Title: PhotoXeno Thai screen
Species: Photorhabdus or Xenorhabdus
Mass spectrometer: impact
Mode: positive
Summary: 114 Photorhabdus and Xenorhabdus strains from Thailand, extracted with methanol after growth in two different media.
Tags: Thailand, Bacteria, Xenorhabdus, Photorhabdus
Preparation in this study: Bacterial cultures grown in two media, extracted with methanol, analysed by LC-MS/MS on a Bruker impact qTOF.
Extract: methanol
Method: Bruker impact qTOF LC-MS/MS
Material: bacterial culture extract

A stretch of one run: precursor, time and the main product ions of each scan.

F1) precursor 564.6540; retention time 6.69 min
m/z (Th)  RA
102.0662  36
111.0725  3
117.0898  6
124.0796  35
131.0699  5
133.0853  100
134.0891  5
144.0760  4
146.0930  22
155.0985  40
166.0900  5
168.1065  13
175.0970  4
177.1120  65
178.1153  5
188.1047  4
190.1201  5
199.1251  32
221.1386  45
243.1517  22
265.1648  18
287.1766  5
309.1896  7
353.2193  3

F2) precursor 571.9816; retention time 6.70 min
m/z (Th)  RA
102.0664  28
111.0710  8
124.0793  26
133.0853  100
134.0893  6
144.0762  28
146.0935  18
155.0983  29
166.0910  40
168.1072  11
175.0963  5
177.1121  60
188.1028  33
190.1197  9
199.1254  24
210.1162  22
221.1383  33
232.1299  24
243.1508  12
254.1421  18
257.8176  8
265.1653  10
276.1556  8
301.8436  7
435.2538  10
435.7542  6
569.2160  9
571.9839  29

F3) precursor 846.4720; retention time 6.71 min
m/z (Th)  RA
117.0911  11
124.0783  12
131.0679  11
133.0856  100
134.0888  9
146.0952  9
155.1002  19
166.0909  15
173.0818  16
175.0956  21
177.1108  63
178.1131  17
199.1257  12
219.1235  10
221.1400  9
227.1722  12
243.1481  13
327.2025  16
348.0774  10
371.2262  10
417.1841  9
417.2177  9
419.2277  12
529.1225  10
593.3316  9
595.1288  9
617.3580  9
846.4758  34

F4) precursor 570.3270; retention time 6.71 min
m/z (Th)  RA
102.0666  21
113.0583  5
123.0585  5
124.0796  37
133.0851  100
144.0766  37
146.0930  19
155.0993  26
166.0901  25
167.0888  5
168.1057  6
177.1119  54
188.1033  23
199.1241  11
210.1172  16
221.1378  23
232.1296  10
243.1511  12
254.1414  15
265.1639  15
276.1547  10
282.1110  14
309.1923  7
331.1913  5
435.2564  6
435.7563  5
527.2521  6
551.2039  7

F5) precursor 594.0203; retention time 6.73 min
m/z (Th)  RA
102.0661  26
111.0714  4
117.0903  6
124.0798  32
131.0691  5
133.0851  100
134.0884  6
144.0759  7
146.0932  21
155.0983  37
166.0900  8
168.1070  9
175.0961  4
177.1119  64
178.1147  3
188.1031  6
190.1203  6
199.1250  30
210.1161  4
221.1380  35
232.1293  5
243.1512  19
254.1426  4
265.1649  16
287.1765  4
309.1906  7
594.0162  4

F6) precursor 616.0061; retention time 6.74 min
m/z (Th)  RA
102.0661  6
117.0906  2
124.0799  8
133.0853  32
144.0763  18
146.0929  5
155.0980  6
166.0898  22
168.1061  2
177.1119  17
188.1029  15
199.1246  3
210.1160  10
221.1183  3
221.1386  6
232.1298  8
235.7925  3
243.1506  3
254.1420  11
265.1627  3
276.1555  4
298.1703  2
608.6826  3
609.0142  2
613.3461  5
614.0045  6
614.3543  15
616.0092  100

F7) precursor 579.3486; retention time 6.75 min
m/z (Th)  RA
102.0661  35
117.0897  8
124.0800  39
131.0487  6
131.0682  9
133.0850  100
134.0882  8
146.0934  21
155.0985  39
166.0901  7
168.1082  17
175.0963  7
177.1124  94
188.1042  7
190.1200  9
199.1249  39
210.1172  7
221.1382  47
243.1512  27
265.1654  13
280.1014  10
287.1228  9
287.1787  6
302.0817  14
304.1770  8
309.1901  6
312.1195  6
315.1233  18

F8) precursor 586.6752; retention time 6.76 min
m/z (Th)  RA
102.0659  8
103.0368  5
123.0592  6
124.0789  10
131.0483  13
133.0849  63
144.0756  16
146.0925  11
155.0983  12
166.0895  9
167.0864  7
177.1119  38
188.1054  11
199.1257  15
221.1382  11
232.1303  5
243.1514  5
254.1444  5
265.1660  7
280.0995  27
287.1228  8
287.1662  6
302.0814  10
304.1761  16
305.1782  5
326.1568  100
327.1597  16
584.2252  9

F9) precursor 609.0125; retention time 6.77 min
m/z (Th)  RA
102.0662  32
111.0719  5
117.0902  5
124.0799  36
131.0696  6
133.0852  100
134.0441  4
134.0887  5
144.0758  8
146.0929  25
155.0983  43
166.0901  7
168.1070  10
175.0961  5
177.1119  68
178.1154  4
188.1035  6
190.1203  6
199.1248  30
210.1163  6
221.1381  39
243.1514  23
265.1636  19
287.1763  4
304.1754  12
309.1903  7
326.1574  22
327.1606  4

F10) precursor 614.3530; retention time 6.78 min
m/z (Th)  RA
102.0661  19
117.0895  9
124.0797  26
131.0691  7
133.0851  100
134.0884  5
144.0762  41
146.0928  21
155.0991  27
166.0896  54
168.1069  8
175.0952  7
177.1122  64
178.1153  6
188.1028  43
190.1189  9
199.1254  27
210.1165  28
221.1382  41
232.1290  24
243.1499  16
254.1424  22
265.1645  15
276.1566  9
301.8424  8
326.1579  6
345.8703  5
614.3598  10

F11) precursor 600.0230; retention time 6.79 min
m/z (Th)  RA
102.0661  20
103.0386  6
117.0910  7
124.0800  28
133.0854  74
144.0760  27
146.0926  16
155.0986  18
166.0885  15
168.1067  14
177.1125  34
178.1132  8
188.1032  26
199.1251  16
210.1155  15
221.1379  24
232.1308  7
243.1494  10
254.1404  8
265.1661  10
272.8257  9
276.1542  10
287.1702  9
302.0819  10
304.1740  7
318.0713  6
321.1409  8
326.1567  100

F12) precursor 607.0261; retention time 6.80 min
m/z (Th)  RA
102.0661  27
117.0904  6
124.0799  32
131.0688  5
133.0853  100
134.0435  6
134.0891  4
146.0929  21
155.0984  37
168.1066  12
175.0959  5
177.1120  65
178.1154  4
188.1043  4
190.1201  4
199.1254  26
221.1380  36
243.1516  23
265.1645  12
287.1786  4
302.0812  5
304.1753  20
305.1770  4
309.1895  11
326.1570  69
327.1598  8

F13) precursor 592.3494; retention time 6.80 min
m/z (Th)  RA
102.0662  8
124.0792  10
133.0852  19
155.0986  3
156.0266  7
177.1122  8
270.1501  4
287.1234  4
314.1715  5
326.1571  100
327.1604  16
437.2758  4
437.7775  5
458.2846  4

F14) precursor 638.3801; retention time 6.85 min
m/z (Th)  RA
102.0661  28
111.0713  3
117.0901  11
124.0796  31
131.0689  4
133.0851  100
134.0880  6
144.0756  5
146.0933  20
155.0982  37
166.0898  6
168.1068  9
175.0958  6
177.1118  67
178.1159  4
188.1039  6
190.1198  5
199.1251  38
210.1154  3
212.1315  4
219.1218  5
221.1380  39
243.1512  21
265.1643  20
276.1564  3
287.1776  5
309.1913  7
353.2169  4

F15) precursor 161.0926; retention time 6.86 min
m/z (Th)  RA
96.0537   13
100.9414  22
102.9306  12
103.0524  41
105.0574  16
105.0706  11
106.0631  26
107.0464  14
107.0716  22
108.9373  12
108.9938  18
112.0184  20
115.0528  87
115.0760  12
116.0578  18
117.0677  100
117.0867  16
118.0720  31
128.0611  48
130.0633  16
131.1185  16
132.0473  14
142.0678  12
143.0781  15
144.0815  29
145.0624  12
147.0790  27
148.0740  12

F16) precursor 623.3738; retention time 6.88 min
m/z (Th)  RA
102.0658  38
124.0802  43
133.0848  100
134.0869  12
144.0761  12
146.0935  17
155.0969  11
166.0901  11
168.1072  11
177.1122  56
183.0797  13
188.1012  11
191.7679  9
199.1252  24
221.0930  24
221.1158  17
221.1378  22
233.1661  10
243.1503  12
261.1643  10
265.1628  19
359.0891  43
392.2528  14
437.1185  10
449.1920  35
503.1165  10
505.1100  11
608.2220  35

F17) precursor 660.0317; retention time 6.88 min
m/z (Th)  RA
102.0661  21
117.0900  12
124.0792  14
131.0699  7
133.0855  100
144.0764  27
146.0931  20
155.0986  22
166.0901  36
168.1070  8
177.1119  59
188.1022  41
199.1249  19
210.1161  25
212.1360  5
221.1379  26
232.1289  12
243.1512  14
254.1432  14
261.1591  12
265.1652  12
276.1545  10
331.1917  6
392.2544  30
393.2551  6
437.2725  7
449.1903  15
660.0360  37

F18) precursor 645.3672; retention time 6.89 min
m/z (Th)  RA
102.0657  24
103.0363  11
123.0588  19
124.0803  15
133.0849  100
134.0893  14
144.0761  10
145.0738  9
146.0922  13
149.0844  11
155.0981  24
167.0863  9
177.1115  46
188.1041  29
210.1169  21
221.1397  29
232.1280  9
254.1414  11
261.1613  14
265.1645  10
287.0552  11
392.2540  16
449.1898  20
450.1980  9
597.0649  9
613.5359  9
643.3607  9
645.3632  24

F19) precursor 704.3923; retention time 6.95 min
m/z (Th)  RA
102.0661  19
117.0901  16
124.0799  27
131.0693  11
133.0853  100
134.0880  8
144.0760  47
146.0930  19
155.0988  22
166.0900  36
168.1066  12
177.1118  60
188.1031  34
199.1248  21
210.1158  30
221.1382  30
222.1429  7
232.1293  27
243.1512  16
254.1416  15
265.1622  19
276.1538  11
287.1281  31
287.1692  7
331.1925  6
702.4116  12
702.7439  10
704.3964  68

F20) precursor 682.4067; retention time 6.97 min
m/z (Th)  RA
102.0662  38
117.0900  8
124.0795  26
133.0851  100
134.0885  7
146.0928  20
155.0992  43
161.1186  9
166.0902  13
167.0868  8
168.1068  16
177.1117  79
188.1066  7
190.1183  16
199.1245  42
210.1145  10
212.1337  8
221.1375  26
232.1287  7
243.1536  22
254.1413  9
265.1604  8
267.1373  31
287.1804  8
309.1920  9
346.2043  7
397.2431  7
678.3984  7

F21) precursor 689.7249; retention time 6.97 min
m/z (Th)  RA
102.0652  36
117.0901  10
124.0800  40
131.0685  22
133.0858  100
144.0755  29
146.0958  12
147.0805  15
166.0911  12
177.1111  71
188.1054  22
199.1287  17
211.1146  15
221.1390  36
232.1292  17
243.1490  12
254.1403  20
265.1657  26
276.1534  20
346.2033  11
375.0056  12
392.1654  12
425.1951  24
427.1983  13
429.3026  19
430.1476  26
488.9267  10
689.7149  14

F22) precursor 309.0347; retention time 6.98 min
m/z (Th)  RA
95.0843   5
107.0478  5
120.0803  7
127.1113  5
129.0695  15
130.0774  28
131.0804  5
135.0255  30
136.9739  12
149.1318  12
155.0854  23
161.0398  6
163.0577  33
167.1433  11
173.0417  29
174.0452  27
175.0386  13
183.0811  35
197.1529  6
207.1382  5
230.9617  9
253.1219  7
270.1492  100
271.1526  11
289.1460  6
294.1479  25
305.1037  20
306.0988  7

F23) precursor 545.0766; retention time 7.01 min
m/z (Th)  RA
102.0662  39
111.0716  5
117.0901  4
124.0796  51
131.0703  6
133.0850  100
134.0885  6
144.0759  5
146.0930  30
155.0983  37
166.0903  5
168.1068  16
175.0956  3
177.1119  62
178.1153  4
188.1028  5
190.1196  7
199.1250  26
210.1163  3
212.1327  4
221.1378  28
243.1514  11
265.1647  12
279.8383  4
309.1913  5
353.2160  3

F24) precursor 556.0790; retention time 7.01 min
m/z (Th)  RA
102.0660  44
111.0719  5
117.0898  5
124.0796  48
131.0690  4
133.0850  100
134.0884  5
144.0754  8
146.0931  37
155.0982  43
166.0898  7
168.1069  15
175.0960  4
177.1118  61
178.1142  4
188.1029  6
190.1196  8
199.1250  27
210.1161  4
212.1322  3
221.1382  35
232.1286  3
243.1515  16
265.1643  15
279.8391  3
287.1761  4
309.1902  5
339.1889  4

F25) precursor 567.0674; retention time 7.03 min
m/z (Th)  RA
102.0662  44
111.0716  4
117.0898  5
124.0796  49
131.0695  5
133.0849  100
134.0878  5
144.0761  6
146.0929  33
155.0982  40
166.0893  8
168.1067  13
175.0959  4
177.1120  61
178.1154  3
188.1019  5
190.1199  8
199.1251  27
210.1159  4
221.1383  35
232.1289  5
243.1510  14
254.1428  3
265.1645  13
309.1913  5

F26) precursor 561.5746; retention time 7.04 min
m/z (Th)  RA
102.0658  40
111.0715  5
117.0905  8
124.0793  51
131.0692  5
133.0849  100
134.0876  3
144.0765  15
146.0928  34
155.0982  31
166.0899  18
168.1068  15
177.1119  61
188.1025  15
190.1198  8
193.1100  4
199.1250  27
210.1163  11
221.1379  33
232.1288  9
243.1504  16
254.1421  6
265.1638  12
276.1555  3
287.1703  3
301.8405  4
309.1911  4
339.1897  16

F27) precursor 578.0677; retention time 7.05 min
m/z (Th)  RA
102.0662  43
111.0717  4
117.0903  6
124.0798  47
131.0694  6
133.0851  100
134.0889  5
144.0759  9
146.0932  28
155.0982  36
166.0899  8
168.1065  18
175.0966  4
177.1120  58
188.1029  8
190.1196  5
199.1248  25
210.1160  5
212.1328  3
221.1380  32
232.1297  4
243.1509  13
254.1420  4
265.1642  14
279.8388  3
309.1905  4

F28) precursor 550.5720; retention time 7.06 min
m/z (Th)  RA
102.0656  31
103.0374  6
117.0912  8
124.0794  45
131.0696  9
133.0850  100
144.0754  9
146.0929  40
155.0975  25
166.0901  19
168.1062  22
175.0933  6
177.1122  39
188.1028  21
190.1197  6
199.1247  19
213.7916  5
221.1370  24
232.1299  9
243.1491  12
248.0964  5
254.1430  9
265.1630  17
270.1070  6
279.8205  6
309.1902  7
339.1900  5
393.2588  7

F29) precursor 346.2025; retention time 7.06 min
m/z (Th)  RA
95.0592   82
103.0526  36
117.0677  51
119.0493  43
121.1004  38
128.1200  55
129.0666  38
130.0647  49
133.0603  65
142.9892  71
144.0802  51
144.9720  40
149.1317  83
155.0846  49
157.0640  43
158.9865  37
161.0029  40
165.9842  47
185.0007  89
185.1073  93
201.1023  50
213.1035  100
221.0955  37
242.1297  87
257.1536  36
270.1245  60
327.1385  47
340.3692  40

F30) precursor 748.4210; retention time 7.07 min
m/z (Th)  RA
102.0673  13
117.0899  8
123.0584  8
124.0777  12
133.0584  16
133.0855  62
144.0745  13
146.0922  21
166.0897  18
177.1102  40
188.1029  21
199.1253  14
210.1162  8
211.1119  9
221.1389  18
254.1441  8
265.1670  9
282.1718  16
299.1949  7
300.1795  21
317.2074  100
318.2092  9
339.1876  9
433.2911  11
503.1990  16
504.1973  10
745.1622  8
748.4152  8

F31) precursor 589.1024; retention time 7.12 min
m/z (Th)  RA
102.0661  36
111.0721  3
117.0901  6
124.0798  44
131.0691  6
133.0849  100
134.0885  7
144.0765  9
146.0931  35
155.0983  31
166.0899  9
168.1069  16
175.0961  3
177.1118  57
178.1160  6
188.1025  7
190.1204  7
199.1250  32
210.1143  5
212.1324  5
221.1382  35
222.1411  3
232.1298  4
243.1512  15
254.1412  4
265.1641  14
279.8378  4
309.1905  6

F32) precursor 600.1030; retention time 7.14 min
m/z (Th)  RA
102.0662  42
111.0715  5
117.0895  8
124.0798  52
131.0693  9
133.0851  100
134.0892  4
144.0759  7
146.0930  37
155.0984  38
166.0897  9
168.1072  16
175.0961  5
177.1118  69
178.1143  4
188.1021  8
190.1204  10
199.1248  27
210.1151  5
212.1324  5
219.1205  3
221.1382  29
232.1290  6
243.1514  21
265.1644  17
309.1917  7
353.2202  4
596.0048  3

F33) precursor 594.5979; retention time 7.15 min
m/z (Th)  RA
102.0657  26
103.0360  5
117.0896  7
124.0796  47
131.0704  7
133.0847  100
134.0889  5
144.0765  15
146.0926  23
155.0990  30
161.1169  5
166.0901  19
168.1062  20
177.1119  65
188.1025  22
190.1204  13
199.1238  22
206.7760  4
209.1089  4
210.1154  14
221.1383  31
232.1297  14
243.1495  20
254.1420  8
265.1636  10
287.1716  4
309.1890  6
592.8344  7

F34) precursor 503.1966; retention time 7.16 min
m/z (Th)  RA
102.0661  41
120.0797  62
121.0835  6
124.0795  27
132.1010  4
133.0851  45
144.0754  5
146.0929  9
155.0982  8
159.0925  4
166.0898  4
177.1117  13
233.1644  62
234.1675  7
245.1855  46
259.2083  5
261.1598  46
262.1628  6
287.2037  100
288.2068  19
289.2023  5
361.2404  20
362.2435  4
374.2434  6
441.2067  18
442.2095  5
459.2161  7
503.1997  5

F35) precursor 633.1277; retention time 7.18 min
m/z (Th)  RA
102.0660  33
117.0897  9
124.0797  44
131.0693  5
133.0849  100
134.0882  5
144.0762  10
146.0932  29
155.0982  31
166.0898  9
168.1065  20
175.0957  5
177.1119  64
178.1151  5
188.1025  8
190.1196  9
199.1252  26
210.1152  7
212.1330  6
221.1382  35
232.1285  4
243.1507  16
254.1426  4
265.1642  17
279.8398  5
287.1762  6
309.1901  8
353.2172  3

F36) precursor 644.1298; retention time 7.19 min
m/z (Th)  RA
102.0663  35
111.0711  4
117.0898  10
124.0797  47
131.0691  6
133.0852  100
134.0884  6
144.0762  10
146.0930  33
155.0983  37
166.0898  12
168.1067  16
175.0958  6
177.1120  67
178.1147  4
188.1028  9
190.1197  10
199.1249  27
210.1157  8
212.1329  5
221.1381  36
232.1297  7
243.1510  15
254.1425  5
265.1643  18
287.1771  4
309.1902  7
353.2167  4

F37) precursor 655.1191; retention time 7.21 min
m/z (Th)  RA
102.0661  33
117.0901  9
124.0797  41
131.0695  7
133.0851  100
134.0887  4
144.0760  8
146.0928  27
155.0983  33
166.0896  11
168.1068  15
175.0961  6
177.1120  65
188.1029  9
190.1199  9
199.1250  24
210.1155  8
212.1329  5
221.1376  30
232.1289  5
243.1514  16
254.1427  5
265.1649  14
279.8405  4
287.1769  4
309.1892  6
655.1172  11

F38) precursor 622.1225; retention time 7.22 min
m/z (Th)  RA
102.0664  46
111.0718  7
113.0586  8
117.0900  12
124.0794  61
133.0845  100
134.0895  11
144.0769  15
146.0928  44
155.0979  41
166.0906  15
168.1066  10
177.1119  81
178.1150  4
180.1020  4
188.1028  14
190.1211  8
199.1249  23
210.1168  13
221.1374  35
232.1298  11
243.1511  17
254.1436  5
265.1635  20
276.1520  6
287.1745  7
309.1106  10
309.1917  7

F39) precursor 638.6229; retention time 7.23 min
m/z (Th)  RA
101.0019  10
102.0664  33
115.0737  7
117.0909  11
124.0798  43
131.0700  12
133.0853  100
144.0763  20
146.0922  35
155.0984  33
166.0894  14
168.1063  18
177.1116  62
188.1017  16
190.1197  10
199.1238  29
210.1158  20
212.1328  10
221.1383  38
232.1290  9
243.1513  26
254.1411  11
265.1651  17
309.1897  11
353.2200  7
565.0720  9
636.6064  7
636.8573  7

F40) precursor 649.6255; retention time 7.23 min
m/z (Th)  RA
102.0659  29
113.0589  6
117.0899  7
124.0797  39
131.0700  5
133.0851  100
144.0766  21
146.0931  25
155.0978  33
166.0896  21
168.1073  12
177.1116  65
188.1026  18
190.1199  9
193.1091  5
199.1254  23
210.1157  11
212.1333  8
221.1378  37
232.1289  7
243.1507  14
254.1420  6
265.1630  15
276.1562  5
287.1681  6
301.8410  5
309.1891  7
339.0462  18

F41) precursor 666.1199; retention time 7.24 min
m/z (Th)  RA
102.0659  45
117.0902  9
124.0796  49
131.0694  7
133.0850  100
134.0891  6
144.0762  10
146.0929  33
155.0981  36
166.0902  12
168.1068  18
175.0964  4
177.1118  63
188.1027  12
190.1195  11
199.1245  31
210.1165  9
212.1329  5
221.1381  35
232.1289  8
243.1517  19
254.1424  5
265.1647  20
276.1555  4
279.8182  4
309.1899  7
353.2162  4
666.1248  7

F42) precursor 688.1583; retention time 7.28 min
m/z (Th)  RA
102.0660  29
117.0899  11
124.0797  39
131.0696  5
133.0854  100
134.0878  7
144.0760  9
146.0932  26
155.0986  26
161.1176  4
166.0893  15
168.1063  19
175.0962  7
177.1118  55
178.1144  5
188.1032  11
190.1193  10
199.1254  24
210.1159  9
212.1335  6
221.1378  34
232.1285  5
243.1512  17
254.1421  6
265.1641  17
287.1771  4
309.1905  7
353.2187  5

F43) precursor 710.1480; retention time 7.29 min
m/z (Th)  RA
102.0662  27
117.0901  10
124.0797  37
131.0691  7
133.0849  100
134.0886  5
144.0760  17
146.0929  20
155.0987  29
166.0898  18
168.1066  18
175.0964  5
177.1121  62
188.1029  13
190.1192  11
199.1253  20
210.1162  9
212.1326  5
221.1381  32
232.1295  11
243.1507  16
254.1428  8
265.1646  16
276.1555  5
287.1764  6
309.1906  10
353.2189  5
710.1511  11

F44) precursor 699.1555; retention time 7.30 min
m/z (Th)  RA
102.0660  24
117.0905  7
124.0797  43
131.0687  5
133.0849  100
134.0878  5
144.0765  12
146.0929  29
155.0983  39
166.0904  12
168.1062  19
175.0962  6
177.1116  61
188.1030  14
190.1189  9
199.1245  27
210.1153  9
212.1328  5
221.1377  34
232.1289  7
243.1512  19
254.1424  7
265.1643  13
276.1564  6
287.1776  5
309.1910  6
353.2149  5
699.1489  6

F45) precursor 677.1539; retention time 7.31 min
m/z (Th)  RA
102.0664  29
113.0581  7
117.0896  10
124.0794  55
131.0697  9
133.0847  100
134.0886  5
144.0754  18
146.0923  33
155.0986  24
166.0896  28
168.1067  16
175.0961  9
177.1118  68
188.1031  16
190.1203  13
199.1238  17
210.1164  12
212.1324  6
221.1375  35
232.1280  12
243.1516  16
254.1414  9
265.1645  17
276.1564  8
301.8439  5
309.1906  6
348.2217  9

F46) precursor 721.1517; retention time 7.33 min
m/z (Th)  RA
102.0659  32
117.0899  6
124.0797  33
131.0703  8
133.0852  100
134.0880  8
144.0767  8
146.0927  22
155.0986  34
166.0898  11
168.1063  18
175.0955  7
177.1118  63
188.1035  10
190.1194  13
199.1254  21
210.1159  9
212.1341  6
221.1377  34
232.1297  6
243.1507  17
254.1405  4
265.1640  12
276.1554  4
287.1752  5
309.1908  10
353.2137  5
721.1555  13

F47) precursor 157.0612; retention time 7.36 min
m/z (Th)  RA
102.0451  8
115.0532  9
117.0689  4
126.0456  4
127.0532  20
128.0611  100
129.0665  15
145.0641  3
155.0596  19
157.0647  3

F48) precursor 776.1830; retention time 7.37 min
m/z (Th)  RA
102.0666  24
117.0890  11
124.0797  23
131.0697  7
133.0848  100
144.0763  29
146.0925  25
155.0981  13
166.0894  31
168.1069  14
177.1124  53
188.1030  29
190.1201  10
199.1250  21
210.1161  18
221.1169  14
221.1383  23
232.1295  22
235.7919  9
243.1516  10
254.1425  15
265.1642  16
276.1556  8
279.8203  8
298.1682  7
309.1907  8
324.1797  6
776.1901  78

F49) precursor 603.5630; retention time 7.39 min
m/z (Th)  RA
102.0661  45
111.0710  4
117.0903  7
124.0796  66
131.0693  8
133.0850  100
134.0882  5
144.0754  7
146.0929  42
155.0982  41
166.0900  7
168.1068  24
175.0748  4
175.0959  5
177.1118  64
178.1156  5
188.1031  7
190.1191  11
199.1248  30
212.1326  4
221.1382  35
232.1291  5
243.1512  16
265.1645  17
279.8398  4
309.1901  8
405.0992  4
423.1119  4

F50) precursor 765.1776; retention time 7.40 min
m/z (Th)  RA
102.0657  7
117.0895  12
124.0793  30
131.0698  8
133.0849  100
144.0757  17
146.0927  28
155.0985  24
166.0897  18
168.1072  13
177.1118  65
188.1030  15
190.1191  10
193.1105  6
199.1254  16
210.1168  11
221.1377  24
232.1290  6
235.7929  6
243.1515  14
254.1424  9
265.1628  20
287.1776  7
309.1894  14
353.2153  6
412.1328  6
588.1804  7
765.1823  21

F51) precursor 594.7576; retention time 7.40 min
m/z (Th)  RA
102.0662  52
111.0718  5
117.0892  9
124.0795  48
131.0696  6
133.0852  100
134.0886  6
146.0929  36
155.0985  31
157.0646  5
166.0899  9
168.1064  16
177.1118  57
178.1155  3
190.1207  10
199.1250  28
210.1173  7
212.1330  4
219.1221  3
221.1378  38
222.1411  3
243.1509  13
265.1645  16
279.8384  4
309.1910  8
311.1247  4
